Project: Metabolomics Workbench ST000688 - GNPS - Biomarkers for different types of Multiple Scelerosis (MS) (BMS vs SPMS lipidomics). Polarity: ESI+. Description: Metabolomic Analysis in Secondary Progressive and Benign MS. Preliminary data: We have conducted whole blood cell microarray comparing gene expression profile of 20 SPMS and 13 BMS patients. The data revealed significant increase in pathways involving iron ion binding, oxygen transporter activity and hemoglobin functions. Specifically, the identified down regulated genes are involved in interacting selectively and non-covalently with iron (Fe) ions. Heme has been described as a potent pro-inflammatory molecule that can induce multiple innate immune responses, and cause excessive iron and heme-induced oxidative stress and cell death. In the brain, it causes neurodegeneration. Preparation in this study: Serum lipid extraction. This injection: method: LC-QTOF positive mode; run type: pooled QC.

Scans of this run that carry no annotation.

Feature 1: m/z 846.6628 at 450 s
788.613 100
184.073 63
787.552 7
661.614 3
605.553 2
775.620 2
124.999 2
786.547 2

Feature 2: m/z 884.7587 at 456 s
884.755 100
86.097 4
813.683 3
198.087 2
826.635 2
813.653 1
701.547 1
811.566 1
825.534 1
824.548 1

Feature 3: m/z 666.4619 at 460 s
648.628 100
666.467 34
300.289 15
610.401 12
282.278 12
630.617 12
264.268 8
497.270 7
498.281 6
283.265 5

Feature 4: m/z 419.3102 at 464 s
419.310 100
410.304 19
262.251 16
162.945 14
149.021 11
222.015 5
410.804 5
180.961 4
155.015 3
263.259 3

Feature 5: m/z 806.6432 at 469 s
806.640 100
665.585 20
184.072 18
361.273 12
446.335 8
604.604 7
777.608 6
777.100 6
586.588 5
748.614 3

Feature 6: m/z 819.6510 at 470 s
819.653 100
760.620 12
184.072 11
790.113 7
790.614 6
604.600 4
630.616 4
612.609 4
636.625 4
586.589 3

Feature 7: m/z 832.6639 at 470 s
832.658 100
630.616 5
803.122 5
612.608 4
803.619 3
184.072 3
773.507 3
774.640 2
691.604 2
649.516 2

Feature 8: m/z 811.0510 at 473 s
752.583 100
184.073 95
751.580 85
793.673 65
627.587 57
628.591 36
792.669 33
631.622 25
264.268 22
630.617 21

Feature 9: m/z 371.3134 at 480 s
266.999 100
355.071 73
129.055 55
281.050 54
371.314 43
285.008 41
268.978 32
250.967 30
147.064 28
265.019 28

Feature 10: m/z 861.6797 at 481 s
861.682 100
802.609 18
678.613 11
787.557 3
835.667 2
858.900 2
831.651 2
811.666 2
184.074 1
837.702 1

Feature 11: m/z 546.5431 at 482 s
546.542 100
151.097 63
280.299 15
333.300 13
133.086 10
89.058 8
291.231 6
347.316 3

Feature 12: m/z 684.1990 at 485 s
684.201 100
429.088 27
341.017 14
355.069 11
221.083 4
359.027 3
281.051 3
267.000 2
207.032 2
666.638 1
